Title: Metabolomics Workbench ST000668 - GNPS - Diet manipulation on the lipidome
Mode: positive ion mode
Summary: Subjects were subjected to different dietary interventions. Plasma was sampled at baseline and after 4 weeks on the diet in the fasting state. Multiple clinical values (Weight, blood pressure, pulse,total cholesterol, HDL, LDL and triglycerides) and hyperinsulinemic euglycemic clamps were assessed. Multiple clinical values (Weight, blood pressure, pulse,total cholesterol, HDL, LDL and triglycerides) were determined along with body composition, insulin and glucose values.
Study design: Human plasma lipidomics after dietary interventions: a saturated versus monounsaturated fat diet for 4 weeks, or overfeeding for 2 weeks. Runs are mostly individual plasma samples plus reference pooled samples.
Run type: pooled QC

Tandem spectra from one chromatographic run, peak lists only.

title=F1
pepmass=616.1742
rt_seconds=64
184.0725 / 43;
263.1285 / 2;
372.3101 / 3;
415.2115 / 2;
427.2320 / 2;
450.2968 / 7;
468.3064 / 63;
500.3098 / 8;
501.2101 / 2;
515.3069 / 4;
515.3684 / 3;
518.3208 / 100;
557.1580 / 3;
616.1738 / 30

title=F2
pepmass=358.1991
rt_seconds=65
59.0620 / 37;
60.0686 / 7;
149.0240 / 45;
152.0620 / 9;
173.1312 / 15;
205.0858 / 23;
274.9771 / 12;
292.9832 / 28;
305.2464 / 14;
313.1401 / 25;
340.2776 / 9;
341.0929 / 100;
341.2090 / 7;
358.2012 / 66

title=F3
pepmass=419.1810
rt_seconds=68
149.0232 / 100;
191.0690 / 10;
209.0799 / 11;
219.0551 / 8;
245.2263 / 8;
256.2637 / 7;
263.2348 / 6;
263.2475 / 6;
274.2739 / 67;
279.0944 / 6;
279.1574 / 10;
281.2444 / 6;
299.2565 / 35;
419.1824 / 34

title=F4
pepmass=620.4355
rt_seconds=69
184.0719 / 13;
397.1980 / 7;
419.1789 / 4;
431.3546 / 4;
442.2605 / 4;
467.3596 / 6;
484.3839 / 6;
524.3053 / 8;
525.1700 / 5;
542.3232 / 100;
564.2973 / 22;
564.4597 / 4;
603.4019 / 4;
620.4308 / 33

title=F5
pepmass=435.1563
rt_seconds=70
198.9892 / 3;
241.0354 / 2;
256.2628 / 23;
283.1528 / 2;
283.2609 / 1;
283.2823 / 1;
300.2828 / 4;
301.1403 / 32;
301.2614 / 7;
317.2932 / 4;
318.1221 / 2;
318.2448 / 8;
318.2990 / 89;
435.1554 / 100

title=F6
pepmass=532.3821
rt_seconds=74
184.0731 / 75;
263.1280 / 4;
397.2006 / 21;
398.2041 / 26;
398.3244 / 34;
429.3376 / 4;
447.3437 / 11;
464.3126 / 8;
465.3594 / 5;
468.3067 / 40;
473.2043 / 8;
482.1998 / 19;
482.3219 / 100;
515.3597 / 5

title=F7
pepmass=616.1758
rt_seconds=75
184.0724 / 19;
397.2036 / 9;
398.2032 / 11;
398.3250 / 13;
464.3134 / 5;
468.3073 / 22;
473.2046 / 13;
482.2009 / 8;
482.3224 / 49;
515.3610 / 7;
532.2781 / 61;
532.3915 / 40;
557.1616 / 14;
616.1731 / 100

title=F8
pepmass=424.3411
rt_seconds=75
59.0655 / 12;
60.0834 / 8;
85.0301 / 14;
121.1137 / 5;
133.0647 / 29;
133.0828 / 10;
144.1023 / 2;
231.1049 / 17;
249.1146 / 2;
309.2269 / 5;
424.3416 / 100

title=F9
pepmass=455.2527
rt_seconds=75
59.0623 / 85;
59.0836 / 4;
119.0844 / 6;
133.0638 / 17;
144.1031 / 2;
226.1317 / 2;
351.0952 / 6;
424.3400 / 100

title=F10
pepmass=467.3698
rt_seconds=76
59.0641 / 3;
93.0834 / 2;
133.0696 / 10;
161.1336 / 3;
253.1494 / 3;
405.1662 / 23;
424.3406 / 100;
432.3176 / 4;
455.1710 / 3;
455.2576 / 4;
455.4330 / 3;
465.2210 / 62;
465.2430 / 4;
465.3627 / 3

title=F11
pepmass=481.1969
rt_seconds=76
231.1028 / 7;
245.2294 / 4;
279.2260 / 4;
405.1656 / 37;
405.1873 / 5;
420.9624 / 5;
424.3115 / 5;
424.3416 / 100;
455.2515 / 9;
465.2278 / 69;
465.2774 / 14;
467.2941 / 8;
467.3896 / 10;
481.1987 / 73

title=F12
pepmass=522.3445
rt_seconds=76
184.0727 / 39;
185.0763 / 13;
186.0772 / 9;
311.2566 / 3;
457.2325 / 21;
465.2245 / 4;
471.2709 / 3;
476.3117 / 7;
481.1988 / 3;
494.3234 / 100;
501.2942 / 10;
504.3297 / 4;
516.3045 / 35;
522.3446 / 82

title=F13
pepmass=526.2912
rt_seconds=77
184.0735 / 32;
185.0763 / 14;
186.0773 / 9;
385.2750 / 15;
457.2304 / 13;
465.2251 / 3;
476.3166 / 9;
494.3221 / 69;
501.2964 / 7;
504.3351 / 8;
508.2790 / 7;
516.3065 / 27;
522.3445 / 100;
526.2904 / 60

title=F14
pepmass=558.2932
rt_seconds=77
184.0737 / 10;
185.0773 / 6;
385.2726 / 12;
457.2308 / 9;
476.3098 / 4;
494.3246 / 41;
499.2207 / 18;
504.3278 / 4;
508.2731 / 5;
516.3047 / 17;
522.3446 / 58;
526.2924 / 27;
526.3451 / 7;
558.2943 / 100

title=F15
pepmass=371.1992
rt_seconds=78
59.0657 / 11;
71.0480 / 5;
147.1149 / 4;
159.0239 / 31;
371.1971 / 100

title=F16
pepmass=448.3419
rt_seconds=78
60.0826 / 4;
115.0501 / 4;
121.1043 / 1;
133.1036 / 11;
147.0952 / 6;
147.1163 / 14;
159.0203 / 19;
160.1855 / 2;
215.0823 / 5;
371.1943 / 100;
448.3458 / 84

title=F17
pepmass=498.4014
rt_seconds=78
133.0867 / 7;
147.1170 / 4;
159.0225 / 8;
163.1509 / 4;
216.0589 / 3;
263.2345 / 4;
327.2005 / 16;
337.2736 / 97;
371.1959 / 57;
431.1774 / 13;
448.3399 / 100;
478.2901 / 61;
478.3216 / 20;
498.4035 / 28

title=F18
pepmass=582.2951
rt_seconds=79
104.1081 / 1;
146.9807 / 2;
337.2732 / 4;
483.2456 / 55;
523.2203 / 7;
542.3199 / 100;
542.4229 / 2;
582.2921 / 36

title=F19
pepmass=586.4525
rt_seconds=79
133.0853 / 2;
177.1090 / 1;
337.2715 / 3;
415.2491 / 4;
483.2462 / 47;
523.2222 / 20;
542.3187 / 100;
542.4219 / 3;
582.2928 / 89;
582.4368 / 1;
586.4473 / 19

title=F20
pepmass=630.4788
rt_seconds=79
133.0857 / 4;
177.1102 / 3;
337.2762 / 2;
415.2500 / 5;
459.2784 / 3;
483.2448 / 48;
523.2194 / 25;
542.3183 / 100;
572.3326 / 3;
582.2922 / 96;
586.2894 / 5;
586.3344 / 3;
586.4496 / 37;
630.4740 / 23

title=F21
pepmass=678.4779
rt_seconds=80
133.0860 / 7;
291.2292 / 5;
415.2490 / 10;
483.2484 / 40;
523.2184 / 13;
542.3198 / 100;
582.2918 / 82;
586.4489 / 38;
613.4441 / 6;
618.1780 / 17;
618.3015 / 13;
630.4762 / 40;
661.4443 / 14;
678.4723 / 69

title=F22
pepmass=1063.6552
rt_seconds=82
483.2468 / 2;
520.3381 / 5;
542.3210 / 13;
543.3224 / 4;
544.3367 / 6;
568.3404 / 1;
1061.6532 / 60;
1063.6686 / 100

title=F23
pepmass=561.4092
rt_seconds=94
146.9809 / 4;
313.2725 / 12;
459.2458 / 53;
518.3202 / 100

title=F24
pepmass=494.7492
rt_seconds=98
133.0845 / 18;
177.1107 / 14;
184.0723 / 3;
195.1198 / 2;
239.1449 / 4;
283.1734 / 100;
341.2689 / 5;
400.3409 / 60;
400.3690 / 3;
433.3320 / 4;
451.3594 / 16;
468.3323 / 2;
468.3538 / 5;
468.3868 / 93

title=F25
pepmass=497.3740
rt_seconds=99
86.0975 / 3;
104.1077 / 12;
105.1105 / 4;
124.9996 / 6;
184.0728 / 100;
185.0756 / 23;
258.1090 / 2;
313.2726 / 3;
314.2759 / 4;
420.2561 / 2;
478.3264 / 3;
479.3309 / 35;
495.7524 / 4

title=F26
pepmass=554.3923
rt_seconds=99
104.1073 / 1;
184.0724 / 15;
327.2004 / 2;
475.2193 / 4;
478.3249 / 6;
496.3382 / 100;
498.3421 / 7;
512.4141 / 7;
517.3696 / 9;
534.2934 / 22;
534.3451 / 2;
554.3909 / 8

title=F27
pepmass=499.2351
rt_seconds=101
104.1070 / 10;
105.1098 / 4;
125.0005 / 9;
127.0037 / 4;
184.0724 / 100;
185.0761 / 59;
186.0771 / 65;
187.0806 / 15;
316.2815 / 4;
443.2769 / 5;
480.3320 / 3;
481.3379 / 47;
496.3370 / 13

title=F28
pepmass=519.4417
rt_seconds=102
104.1072 / 7;
105.1107 / 2;
146.9816 / 5;
313.2728 / 3;
314.2766 / 8;
416.2244 / 1;
459.2471 / 15;
460.2511 / 100;
481.3380 / 2;
498.3420 / 2;
499.3467 / 32;
501.3488 / 3;
501.3885 / 2

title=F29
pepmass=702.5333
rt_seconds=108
89.0604 / 1;
133.0854 / 4;
177.1116 / 2;
221.1373 / 1;
415.2533 / 1;
459.2791 / 2;
503.3046 / 15;
642.3033 / 1;
658.5081 / 11;
685.5063 / 2;
700.2880 / 1;
702.5350 / 100

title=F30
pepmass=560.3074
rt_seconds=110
104.1074 / 2;
146.9811 / 2;
339.2888 / 6;
441.2360 / 1;
485.2627 / 72;
501.2369 / 13;
544.3363 / 100;
560.3099 / 75

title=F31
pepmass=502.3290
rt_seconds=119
104.1064 / 1;
133.0876 / 2;
177.1120 / 3;
184.0731 / 5;
283.1760 / 23;
376.3202 / 2;
443.2538 / 14;
459.2473 / 1;
465.3796 / 7;
482.3598 / 100;
482.4025 / 44;
502.3277 / 33

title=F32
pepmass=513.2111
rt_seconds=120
124.9991 / 5;
184.0729 / 68;
186.0758 / 1;
258.1067 / 1;
327.2886 / 4;
433.2694 / 2;
457.1494 / 6;
492.3439 / 18;
510.3535 / 100;
513.2114 / 2

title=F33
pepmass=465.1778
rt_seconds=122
133.0855 / 30;
151.0969 / 11;
177.1095 / 19;
220.1222 / 10;
235.1511 / 8;
239.1475 / 100;
266.2834 / 26;
284.3014 / 7;
331.1429 / 7;
348.2940 / 8;
412.3884 / 12;
421.3462 / 27;
438.3008 / 69;
438.3781 / 69

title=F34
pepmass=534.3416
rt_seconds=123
133.0850 / 2;
177.1111 / 2;
321.0283 / 2;
327.1999 / 21;
328.2039 / 21;
377.0897 / 4;
433.1533 / 32;
474.2639 / 3;
475.2683 / 11;
478.2122 / 2;
510.1864 / 2;
510.4063 / 8;
527.4328 / 100;
534.3408 / 31

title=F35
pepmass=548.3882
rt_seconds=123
119.0856 / 35;
133.0645 / 7;
184.0729 / 14;
263.1272 / 9;
397.1999 / 10;
411.1785 / 5;
433.1519 / 16;
475.2686 / 7;
489.2348 / 10;
527.4321 / 22;
530.3581 / 5;
531.2731 / 100;
534.2733 / 8;
534.3409 / 16

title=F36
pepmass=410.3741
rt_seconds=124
59.0623 / 100;
133.1022 / 4;
153.1244 / 5;
165.1622 / 5;
177.1648 / 9;
179.1435 / 5;
187.1498 / 10;
303.2354 / 10;
307.2994 / 5;
335.2951 / 83;
352.3235 / 97;
374.3014 / 90;
375.3278 / 7;
410.3791 / 20

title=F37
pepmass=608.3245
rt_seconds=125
119.0851 / 9;
133.0642 / 5;
235.1471 / 2;
263.1281 / 12;
307.1166 / 3;
374.3002 / 2;
397.2025 / 11;
411.1833 / 6;
487.3615 / 25;
531.2741 / 64;
548.3094 / 2;
576.3312 / 100;
576.4158 / 4;
608.3212 / 21

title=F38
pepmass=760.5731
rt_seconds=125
133.0851 / 5;
177.1116 / 3;
263.1289 / 3;
397.1991 / 5;
411.1777 / 3;
487.3628 / 16;
492.2761 / 2;
531.2730 / 36;
547.3325 / 12;
548.3076 / 2;
576.3304 / 62;
576.4235 / 3;
608.3238 / 22;
760.5773 / 100

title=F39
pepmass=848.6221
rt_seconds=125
133.0868 / 5;
177.1117 / 4;
221.1383 / 2;
487.3627 / 6;
531.2725 / 16;
532.3350 / 2;
547.3314 / 14;
548.3091 / 2;
576.3322 / 30;
576.4194 / 1;
608.3178 / 9;
635.3854 / 6;
760.5782 / 100;
848.6328 / 64

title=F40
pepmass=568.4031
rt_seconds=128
119.0856 / 3;
184.0724 / 8;
263.1266 / 3;
307.1177 / 3;
377.0878 / 4;
397.1979 / 6;
411.1791 / 4;
433.1508 / 4;
489.2166 / 5;
510.3527 / 42;
531.1664 / 5;
531.2729 / 100;
531.3845 / 39;
568.4064 / 4

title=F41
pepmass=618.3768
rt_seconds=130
88.0786 / 2;
88.1130 / 48;
473.2641 / 11;
510.3636 / 4;
511.3610 / 9;
532.3356 / 33;
559.4622 / 2;
569.2272 / 24;
569.4145 / 8;
577.4862 / 3;
593.4729 / 6;
595.4253 / 8;
595.4831 / 3;
618.3768 / 100

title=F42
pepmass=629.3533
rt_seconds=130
473.2614 / 7;
511.3560 / 4;
531.2668 / 4;
532.3357 / 20;
560.4729 / 3;
569.2273 / 22;
569.4241 / 7;
593.1986 / 6;
593.3425 / 3;
593.4715 / 8;
595.4378 / 11;
618.1755 / 4;
618.3769 / 100;
618.4763 / 66

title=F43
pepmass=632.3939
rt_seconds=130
102.1283 / 11;
473.2650 / 9;
511.3614 / 6;
532.3366 / 22;
569.2325 / 13;
593.4765 / 6;
595.4270 / 7;
595.4694 / 4;
618.3784 / 100;
618.4761 / 64;
629.3524 / 4;
629.4415 / 3;
629.5000 / 10;
632.3867 / 23

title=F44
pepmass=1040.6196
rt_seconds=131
184.0731 / 1;
492.3433 / 2;
508.3733 / 1;
509.3792 / 1;
510.3551 / 100;
532.3355 / 2;
553.2531 / 2;
569.2294 / 2;
618.3776 / 11;
618.4755 / 9;
629.4951 / 1;
632.3913 / 4;
1040.6194 / 14

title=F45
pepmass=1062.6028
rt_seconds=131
184.0724 / 1;
473.2635 / 2;
492.3444 / 2;
508.3790 / 1;
509.3801 / 2;
510.3554 / 100;
532.3359 / 32;
553.2554 / 3;
554.2587 / 1;
618.3777 / 4;
618.4788 / 3;
632.3934 / 1;
1040.6195 / 15;
1062.6035 / 9

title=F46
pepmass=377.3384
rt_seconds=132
57.0722 / 11;
133.0852 / 7;
147.0187 / 22;
165.0286 / 18;
175.0116 / 13;
195.1275 / 9;
313.2023 / 93;
321.0273 / 17;
331.2172 / 68;
355.2495 / 9;
355.2843 / 100;
355.3069 / 10;
373.2318 / 8;
373.2570 / 16

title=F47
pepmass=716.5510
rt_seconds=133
133.0857 / 4;
177.1121 / 2;
503.3046 / 11;
531.2746 / 3;
553.2550 / 40;
555.2636 / 12;
617.1787 / 2;
617.4744 / 100;
716.5509 / 68

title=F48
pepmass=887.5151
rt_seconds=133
133.0858 / 3;
177.1112 / 3;
399.3083 / 56;
459.2800 / 1;
503.3048 / 18;
531.2718 / 3;
553.2543 / 34;
555.2629 / 9;
617.1776 / 2;
617.4739 / 80;
699.5179 / 2;
716.5506 / 100;
887.5256 / 2

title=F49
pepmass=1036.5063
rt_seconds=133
119.0848 / 5;
397.2001 / 4;
399.3069 / 92;
411.1801 / 2;
503.3065 / 16;
531.2725 / 59;
547.2666 / 3;
548.2968 / 37;
553.2546 / 25;
555.2621 / 6;
617.4714 / 77;
656.4327 / 2;
716.5481 / 100;
1036.5087 / 16

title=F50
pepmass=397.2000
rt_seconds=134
119.0860 / 4;
133.0863 / 10;
151.0967 / 6;
177.1132 / 5;
195.1223 / 100;
314.2048 / 2;
352.3269 / 3;
377.3256 / 44;
394.2979 / 2;
394.3510 / 23

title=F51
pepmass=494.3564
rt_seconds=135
163.1461 / 1;
195.1236 / 3;
292.3002 / 3;
310.3120 / 2;
377.3236 / 11;
394.3552 / 5;
398.0584 / 2;
399.3082 / 100;
400.1511 / 1;
434.1535 / 1;
446.3064 / 1;
464.3130 / 7;
464.3786 / 2;
494.3616 / 10

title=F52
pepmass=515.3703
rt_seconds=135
184.0702 / 3;
195.1201 / 5;
265.1758 / 4;
273.1848 / 3;
292.3015 / 4;
333.2448 / 2;
377.3216 / 14;
394.3540 / 7;
399.2618 / 2;
399.3080 / 100;
399.3615 / 2;
464.3140 / 6;
494.3600 / 16;
515.3645 / 7

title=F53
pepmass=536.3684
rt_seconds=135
184.0720 / 9;
247.1666 / 4;
265.1735 / 6;
273.1835 / 4;
292.2988 / 3;
377.3243 / 13;
394.3527 / 7;
399.3087 / 100;
446.3065 / 3;
464.3117 / 10;
494.3624 / 20;
515.3713 / 19;
519.4122 / 4;
536.3715 / 18

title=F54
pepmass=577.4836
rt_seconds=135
119.0855 / 40;
120.0896 / 10;
133.0643 / 12;
263.1274 / 26;
307.1192 / 7;
377.3268 / 5;
397.1993 / 19;
399.3071 / 31;
411.1807 / 10;
494.3575 / 6;
531.2719 / 100;
532.2758 / 40;
536.3685 / 15;
577.4814 / 13

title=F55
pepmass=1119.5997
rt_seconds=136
459.2787 / 17;
531.2713 / 4;
532.2730 / 4;
552.4408 / 3;
576.3276 / 8;
577.3354 / 7;
589.3249 / 72;
615.4565 / 22;
617.1755 / 8;
655.5017 / 2;
672.4216 / 3;
672.5241 / 100;
677.4788 / 46;
1119.5845 / 3

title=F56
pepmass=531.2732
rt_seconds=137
119.0856 / 58;
133.0651 / 11;
147.0204 / 6;
165.0322 / 7;
301.2127 / 5;
321.0286 / 36;
377.0908 / 100;
433.1534 / 65;
437.1457 / 4;
449.3618 / 10;
489.2169 / 89;
506.2434 / 19;
506.3589 / 19;
531.2716 / 54

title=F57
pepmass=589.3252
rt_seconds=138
59.0629 / 29;
133.0868 / 4;
177.1123 / 4;
321.0281 / 5;
371.2279 / 31;
377.0918 / 12;
433.1556 / 8;
489.2164 / 21;
506.2444 / 4;
531.2739 / 16;
531.3770 / 5;
567.4445 / 4;
584.4734 / 89;
589.3286 / 100

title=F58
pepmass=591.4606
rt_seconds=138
59.0622 / 5;
339.2492 / 4;
371.2282 / 19;
377.0924 / 7;
433.1544 / 5;
489.2145 / 11;
506.2419 / 3;
506.3593 / 3;
531.2736 / 12;
531.3725 / 5;
584.4724 / 57;
589.3262 / 100;
589.4297 / 34;
591.4574 / 49

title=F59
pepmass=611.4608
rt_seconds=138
313.2020 / 9;
331.2132 / 8;
371.2260 / 10;
489.2144 / 11;
524.3660 / 11;
531.2716 / 10;
551.4304 / 17;
576.4711 / 23;
584.4720 / 65;
589.3248 / 100;
589.4319 / 37;
591.3343 / 48;
591.4566 / 98;
594.4786 / 21

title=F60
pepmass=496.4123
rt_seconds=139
104.1081 / 4;
124.9986 / 7;
133.0871 / 7;
147.1153 / 5;
151.0961 / 100;
184.0718 / 42;
283.1743 / 9;
301.2087 / 4;
333.2986 / 23;
350.3266 / 14;
383.1965 / 49;
383.3327 / 23;
478.3452 / 5;
496.4146 / 7

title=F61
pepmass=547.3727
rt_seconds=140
59.0639 / 2;
146.9815 / 24;
184.0726 / 7;
341.3046 / 34;
342.3085 / 8;
363.2877 / 2;
443.2478 / 1;
487.2792 / 100;
488.2816 / 31;
496.3474 / 1;
506.3629 / 7;
524.3711 / 94;
544.5962 / 2;
544.6730 / 2

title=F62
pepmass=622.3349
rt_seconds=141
341.3048 / 10;
487.2819 / 29;
488.2880 / 14;
524.3704 / 36;
546.3545 / 100;
547.2717 / 7;
547.3582 / 82;
561.4875 / 6;
562.3277 / 38;
577.4858 / 17;
595.4305 / 29;
595.4797 / 7;
597.4494 / 73;
622.3409 / 26

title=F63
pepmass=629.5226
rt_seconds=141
133.0854 / 38;
177.1123 / 19;
415.2540 / 39;
416.2568 / 40;
487.2827 / 33;
488.2820 / 29;
524.3684 / 42;
546.3529 / 95;
547.3597 / 100;
562.3268 / 49;
577.4803 / 17;
595.4345 / 25;
597.4487 / 100;
622.3426 / 44

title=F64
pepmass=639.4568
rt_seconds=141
415.2535 / 6;
416.2570 / 10;
487.2734 / 7;
524.3668 / 5;
546.3508 / 15;
547.3539 / 11;
562.3206 / 5;
573.4113 / 5;
577.4820 / 3;
597.4449 / 13;
622.3361 / 8;
629.5009 / 67;
633.4540 / 100;
639.4548 / 13

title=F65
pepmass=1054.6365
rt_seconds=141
184.0744 / 5;
415.2527 / 4;
416.2554 / 6;
487.2784 / 4;
524.3710 / 100;
546.3522 / 8;
547.3560 / 8;
562.3276 / 5;
597.4492 / 8;
622.3406 / 4;
629.5025 / 55;
633.4523 / 79;
639.4564 / 24;
1054.6299 / 9

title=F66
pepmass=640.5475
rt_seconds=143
279.2313 / 25;
297.2441 / 7;
327.2019 / 8;
403.3577 / 9;
489.2835 / 15;
531.2735 / 100;
540.4456 / 39;
548.3040 / 9;
548.3613 / 46;
557.4565 / 13;
575.4678 / 36;
577.4850 / 12;
593.4769 / 31;
640.5523 / 60

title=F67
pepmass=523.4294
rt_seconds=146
59.0631 / 4;
104.1070 / 3;
184.0730 / 37;
185.0769 / 4;
327.0778 / 13;
327.2278 / 100;
403.2156 / 16;
421.2250 / 2;
463.2772 / 3;
481.2297 / 3;
505.3488 / 4;
505.4262 / 10;
506.3638 / 6;
523.4347 / 10

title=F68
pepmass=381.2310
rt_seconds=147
71.0873 / 1;
321.2120 / 32;
339.2215 / 100;
357.2391 / 10;
381.2357 / 8

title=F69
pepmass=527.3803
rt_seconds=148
104.1081 / 1;
184.0732 / 15;
185.0756 / 7;
186.0773 / 7;
187.0822 / 2;
339.2210 / 1;
381.2660 / 3;
428.3721 / 9;
501.3751 / 72;
504.3459 / 1;
509.3661 / 6;
522.3543 / 18;
524.3735 / 2;
527.3785 / 100

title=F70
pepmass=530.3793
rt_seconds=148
104.1077 / 2;
184.0731 / 7;
185.0763 / 5;
186.0779 / 6;
341.3055 / 3;
427.2764 / 2;
428.3736 / 4;
471.3032 / 28;
501.3757 / 34;
509.3685 / 7;
522.3541 / 10;
526.3743 / 1;
527.3792 / 100;
530.3771 / 79

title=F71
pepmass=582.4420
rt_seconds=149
184.0733 / 11;
300.2896 / 1;
341.3046 / 1;
471.3042 / 6;
501.3764 / 3;
506.3596 / 5;
524.3714 / 100;
527.3788 / 8;
530.3777 / 13

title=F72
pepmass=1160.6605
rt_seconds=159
506.3592 / 1;
524.3708 / 100;
581.2422 / 3;
637.3030 / 5;
682.3616 / 20;
1160.6660 / 14

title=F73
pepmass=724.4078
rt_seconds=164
88.1133 / 23;
580.5345 / 1;
581.2394 / 1;
637.3063 / 1;
659.2845 / 23;
695.3569 / 65;
724.4093 / 100

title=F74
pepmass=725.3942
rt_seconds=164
88.1132 / 39;
89.1168 / 7;
581.2401 / 4;
637.3057 / 6;
638.3050 / 4;
659.2853 / 37;
695.3585 / 100

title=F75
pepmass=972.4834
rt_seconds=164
581.2421 / 9;
582.2451 / 1;
637.3052 / 100;
638.3089 / 13;
654.3315 / 27;
655.3336 / 3;
659.2869 / 1;
695.3561 / 2;
724.4099 / 7;
725.4121 / 9;
972.4818 / 3

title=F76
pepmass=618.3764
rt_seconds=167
88.1129 / 18;
119.0852 / 2;
133.0642 / 1;
263.1278 / 1;
337.2347 / 3;
337.2917 / 1;
338.2386 / 2;
339.2508 / 2;
340.2534 / 2;
397.1998 / 1;
531.2718 / 9;
616.4059 / 1;
616.4996 / 1;
618.3766 / 100

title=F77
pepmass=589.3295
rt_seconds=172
59.0629 / 43;
119.0854 / 2;
133.0641 / 1;
243.1014 / 1;
263.1279 / 6;
307.1177 / 2;
397.2010 / 6;
411.1800 / 3;
531.2733 / 72;
576.3304 / 29;
576.4014 / 1;
576.4616 / 1;
587.4419 / 1;
589.3266 / 100

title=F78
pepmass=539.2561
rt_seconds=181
125.0005 / 3;
159.0813 / 4;
184.0732 / 37;
294.3143 / 15;
312.3271 / 10;
379.2837 / 25;
448.3166 / 3;
466.3286 / 26;
466.3846 / 2;
466.4056 / 7;
510.3902 / 100;
520.3512 / 2;
520.3779 / 6;
539.2517 / 11

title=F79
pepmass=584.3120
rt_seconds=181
133.0656 / 7;
159.0794 / 4;
184.0725 / 6;
263.1279 / 9;
379.2812 / 8;
397.2020 / 11;
411.1822 / 6;
466.3305 / 7;
510.3911 / 38;
531.2744 / 100;
538.3860 / 28;
539.2532 / 10;
539.3907 / 9;
584.3162 / 10

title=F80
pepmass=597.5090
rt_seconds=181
59.0626 / 5;
263.1277 / 10;
379.2819 / 8;
397.2047 / 9;
411.1821 / 6;
466.3298 / 10;
510.3924 / 41;
531.2719 / 100;
538.3848 / 28;
539.2536 / 24;
539.3895 / 10;
562.4928 / 12;
579.5071 / 9;
584.3109 / 17

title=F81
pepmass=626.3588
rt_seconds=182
151.0758 / 41;
417.3713 / 77;
510.3942 / 23;
531.2759 / 94;
538.3831 / 28;
539.2579 / 21;
557.3932 / 14;
562.4887 / 16;
584.3087 / 23;
597.2790 / 15;
597.3118 / 17;
597.4456 / 100;
610.4326 / 71;
626.3592 / 34

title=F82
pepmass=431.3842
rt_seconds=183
149.0235 / 32;
167.0349 / 16;
173.1310 / 15;
178.1193 / 16;
236.1603 / 30;
244.1851 / 25;
250.1786 / 100;
266.1712 / 47;
284.2932 / 77;
284.3181 / 17;
362.3017 / 17;
406.2889 / 21;
408.3091 / 71;
431.3830 / 69

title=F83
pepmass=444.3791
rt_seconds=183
59.0629 / 100;
149.0239 / 9;
193.1589 / 5;
228.1929 / 9;
236.1598 / 12;
244.1941 / 13;
250.1784 / 21;
266.1726 / 5;
284.2931 / 38;
284.3297 / 5;
362.3023 / 8;
408.3076 / 16;
431.3859 / 22;
444.3793 / 25

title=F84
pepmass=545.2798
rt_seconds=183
173.1335 / 22;
209.1569 / 21;
228.1989 / 21;
229.0038 / 29;
236.1646 / 35;
250.1782 / 56;
266.1724 / 31;
284.2964 / 64;
391.2835 / 21;
406.2929 / 21;
408.3050 / 41;
431.3803 / 100;
435.1719 / 58;
444.3827 / 67

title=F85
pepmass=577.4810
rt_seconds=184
119.0856 / 39;
120.0882 / 11;
133.0653 / 9;
263.1268 / 18;
264.1298 / 5;
397.1998 / 14;
398.2015 / 7;
411.1781 / 7;
531.2727 / 100;
532.2767 / 80;
553.2527 / 51;
554.2571 / 17;
569.2264 / 6;
577.4809 / 6

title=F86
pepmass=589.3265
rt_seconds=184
59.0628 / 64;
263.1275 / 12;
264.1306 / 6;
397.1987 / 9;
398.2027 / 9;
531.2731 / 57;
532.2756 / 100;
553.2561 / 23;
554.2600 / 13;
559.4742 / 6;
576.3314 / 19;
577.3328 / 31;
577.4792 / 10;
589.3271 / 62

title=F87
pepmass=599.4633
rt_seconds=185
397.2020 / 7;
398.2087 / 4;
412.1794 / 4;
531.2723 / 41;
532.2755 / 70;
553.2559 / 14;
554.2610 / 9;
559.4786 / 3;
576.3323 / 16;
577.3344 / 25;
577.4826 / 6;
589.3262 / 78;
589.4407 / 4;
599.4626 / 100

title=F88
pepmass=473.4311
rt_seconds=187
59.0619 / 3;
88.1123 / 6;
149.0233 / 100;
167.0334 / 17;
191.0703 / 8;
209.0821 / 10;
219.1768 / 2;
220.1767 / 3;
279.1585 / 12;
356.2901 / 3;
367.2812 / 93;
391.2838 / 25;
413.2652 / 4

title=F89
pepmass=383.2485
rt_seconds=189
235.2420 / 2;
247.2410 / 1;
253.2522 / 15;
271.2625 / 5;
313.3074 / 2;
323.2248 / 4;
327.2892 / 100;
329.2431 / 7;
331.3212 / 3;
341.2361 / 33;
345.2998 / 52;
359.2461 / 18;
362.3268 / 7

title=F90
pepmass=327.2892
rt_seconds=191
57.0356 / 13;
57.0714 / 19;
57.0800 / 6;
69.0755 / 4;
71.0884 / 4;
81.0752 / 3;
85.1003 / 10;
123.1167 / 7;
195.0507 / 8;
215.0961 / 4;
302.3082 / 39;
323.2348 / 5;
323.2577 / 5;
327.2885 / 100

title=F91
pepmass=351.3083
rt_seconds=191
81.0540 / 1;
99.0646 / 1;
271.2671 / 1;
277.2619 / 2;
302.3012 / 4;
323.2298 / 2;
327.0706 / 1;
327.1977 / 3;
327.2615 / 1;
327.2859 / 29;
333.2942 / 1;
341.2368 / 12;
345.2283 / 1;
351.3078 / 100
